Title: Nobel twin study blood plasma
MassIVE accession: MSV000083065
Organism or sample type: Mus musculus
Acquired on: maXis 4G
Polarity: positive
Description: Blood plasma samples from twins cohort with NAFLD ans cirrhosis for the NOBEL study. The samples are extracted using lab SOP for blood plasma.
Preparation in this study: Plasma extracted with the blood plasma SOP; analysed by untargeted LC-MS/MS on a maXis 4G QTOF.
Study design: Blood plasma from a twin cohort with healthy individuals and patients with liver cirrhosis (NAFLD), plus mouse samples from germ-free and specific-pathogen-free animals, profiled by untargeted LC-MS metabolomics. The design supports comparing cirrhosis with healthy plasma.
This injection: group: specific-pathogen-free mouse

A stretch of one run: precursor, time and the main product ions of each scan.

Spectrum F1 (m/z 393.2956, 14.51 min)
114.9882 9
115.0356 10
134.9991 11
149.0221 29
161.0025 11
181.9246 13
184.9455 11
195.9801 15
238.9439 11
244.9514 11
262.9795 10
264.8794 16
285.9330 11
323.8497 13
372.8685 13
378.8876 10
381.0447 10
393.2962 100

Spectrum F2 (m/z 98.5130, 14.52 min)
78.0005 54
81.9421 14
87.0055 90
88.0229 19
96.0102 100
96.1149 9
96.1299 7

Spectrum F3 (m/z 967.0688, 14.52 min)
227.8253 8
229.9182 7
252.9752 9
320.9155 8
416.9050 8
433.9486 8
453.9670 15
482.7693 7
582.2708 8
586.9444 8
602.6365 9
624.6949 7
677.9822 9
735.7122 7
778.1646 10
790.9923 12
922.0092 100
923.0248 31

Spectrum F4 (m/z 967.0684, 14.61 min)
175.9886 6
189.9432 8
199.0167 8
212.9565 8
229.9216 14
262.9751 8
299.9259 11
351.9505 8
396.9580 7
409.4390 7
487.8409 7
622.7426 7
677.9813 7
698.6852 7
784.7075 8
922.0122 100
922.1821 7
923.0134 23

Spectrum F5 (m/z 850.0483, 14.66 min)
175.9856 6
227.9265 9
236.9583 6
245.9370 10
247.9279 4
391.9361 3
401.0486 5
431.9473 6
471.2975 3
524.9537 3
543.9431 3
543.9686 5
563.9702 4
614.3004 3
675.9825 15
808.0013 100
809.0152 14
850.0573 16

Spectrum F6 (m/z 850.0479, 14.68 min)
142.0322 3
165.9533 5
226.0164 4
227.9258 5
245.9361 9
246.9306 3
248.9144 4
299.9209 4
320.9200 4
359.9471 3
398.7920 3
529.6876 4
675.9808 4
694.9896 3
807.9142 4
808.0004 100
809.0022 16
850.0572 15

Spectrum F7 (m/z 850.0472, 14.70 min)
165.9400 4
216.9508 4
245.9367 8
247.9322 5
334.9648 4
359.9464 5
365.3096 4
464.7533 4
543.9598 8
556.2961 4
563.9806 4
583.9663 4
654.2299 4
675.9891 9
807.9974 100
808.9995 24
810.0140 7
850.0574 15

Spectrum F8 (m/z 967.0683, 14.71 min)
113.0282 9
175.9865 11
320.9289 8
321.9237 7
586.9604 7
616.3605 11
643.6429 8
677.0103 10
677.9770 15
711.8422 8
721.6937 8
780.7993 10
784.8363 7
787.9359 11
790.0405 8
921.9044 10
922.0096 100
923.0228 34

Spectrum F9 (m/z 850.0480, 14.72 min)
183.9491 3
227.9259 5
228.9278 4
246.9166 5
248.9171 4
299.9301 6
318.9198 4
319.9367 6
348.9722 3
391.9353 3
429.9510 3
543.9598 5
658.4003 4
675.9814 8
805.0880 3
807.9984 100
809.0014 22
850.0457 17

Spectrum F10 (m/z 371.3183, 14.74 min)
83.0508 13
88.8929 16
101.0591 21
114.1361 16
129.0559 100
130.0550 14
143.0107 16
147.0641 43
149.0607 23
218.8605 17
225.0202 17
240.0221 15
254.8883 17
257.0714 15
260.9077 13
335.9230 17
353.3970 13
354.9939 14

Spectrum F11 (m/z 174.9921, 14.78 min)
84.9611 100
88.9734 21
95.0330 16
95.9733 12
110.0114 19
113.0100 17
119.0785 5
126.9556 11
128.0254 16
128.9426 10
128.9903 13
130.9687 20
139.0757 23
146.9957 16
147.9879 13
151.9394 18
158.9590 35
165.0100 17

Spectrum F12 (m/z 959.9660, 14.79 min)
137.0059 13
229.9281 14
250.9212 22
292.8378 20
297.9217 15
327.9206 15
333.9142 12
339.9368 15
339.9848 20
341.9317 13
516.7955 18
550.6985 12
606.7408 12
630.5973 16
641.9030 17
791.1804 12
922.0112 31
958.0015 100

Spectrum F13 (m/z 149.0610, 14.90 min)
84.9612 100
87.0443 19
90.0581 13
105.0372 13
117.9495 7
119.9457 12
121.9655 12
122.0223 11
125.9487 16
128.9503 14
129.9596 12
130.9712 10
131.9320 11
132.0067 16
140.9748 9

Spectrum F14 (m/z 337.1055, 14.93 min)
100.9687 11
129.9702 17
145.0958 11
162.9739 12
211.0073 12
219.9818 13
226.8781 13
262.9993 10
270.9303 15
275.9080 11
277.0425 13
294.2500 15
295.8577 13
310.0739 13
313.8758 10
321.9171 12
331.2162 11
337.1067 100

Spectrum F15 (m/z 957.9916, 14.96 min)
257.9601 6
355.9125 11
427.9285 9
433.9426 8
453.9596 10
565.9490 11
691.9537 9
713.9563 12
758.7429 7
825.9886 20
826.9787 7
923.0679 14
955.9583 7
957.9861 100
